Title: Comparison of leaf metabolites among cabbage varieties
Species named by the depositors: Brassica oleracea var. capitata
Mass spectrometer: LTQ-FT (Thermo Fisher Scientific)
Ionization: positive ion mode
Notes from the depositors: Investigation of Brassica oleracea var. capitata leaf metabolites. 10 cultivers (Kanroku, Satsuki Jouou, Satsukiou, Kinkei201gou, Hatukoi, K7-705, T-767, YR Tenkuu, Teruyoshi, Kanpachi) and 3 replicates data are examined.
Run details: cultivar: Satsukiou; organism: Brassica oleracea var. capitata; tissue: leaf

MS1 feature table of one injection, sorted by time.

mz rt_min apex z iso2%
380.022 31.70 2.3e4 - -
117.589 31.70 1.2e4 - -
304.646 31.70 1.1e4 - -
810.452 31.70 8.9e3 - -
1034.510 31.73 1.6e4 - -
1124.603 31.73 1.0e4 - -
382.029 31.76 2.6e4 - -
309.997 31.76 1.7e4 - -
304.634 31.76 1.7e4 - -
608.267 31.76 1.2e4 - -
142.097 31.82 1.0e4 - -
188.020 31.86 1.7e4 - -
1495.776 31.86 1.6e4 - -
224.185 31.86 1.2e4 - -
702.507 31.89 9.8e3 - -
1119.766 31.89 8.7e3 - -
308.000 31.92 1.7e4 - -
189.015 31.95 1.3e4 - -
198.185 31.95 1.1e4 - -
811.903 31.99 1.5e4 - -
405.209 32.02 1.0e4 - -
609.269 32.05 5.8e4 - -
142.097 32.05 9.7e3 - -
926.468 32.15 3.5e4 - -
708.468 32.15 1.1e4 - -
249.206 32.18 1.8e4 - -
224.185 32.18 1.4e4 - -
198.185 32.18 9.3e3 - -
304.646 32.18 9.2e3 - -
1004.499 32.21 2.0e4 1 -
309.997 32.21 1.8e4 - -
812.418 32.25 1.2e4 - -
379.044 32.25 1.1e4 - -
1118.646 32.28 2.3e4 - -
380.039 32.28 1.7e4 - -
1123.718 32.31 9.0e3 - -
610.273 32.34 2.3e4 - -
612.289 32.34 1.9e4 - -
189.015 32.34 1.5e4 - -
711.495 32.34 1.2e4 - -
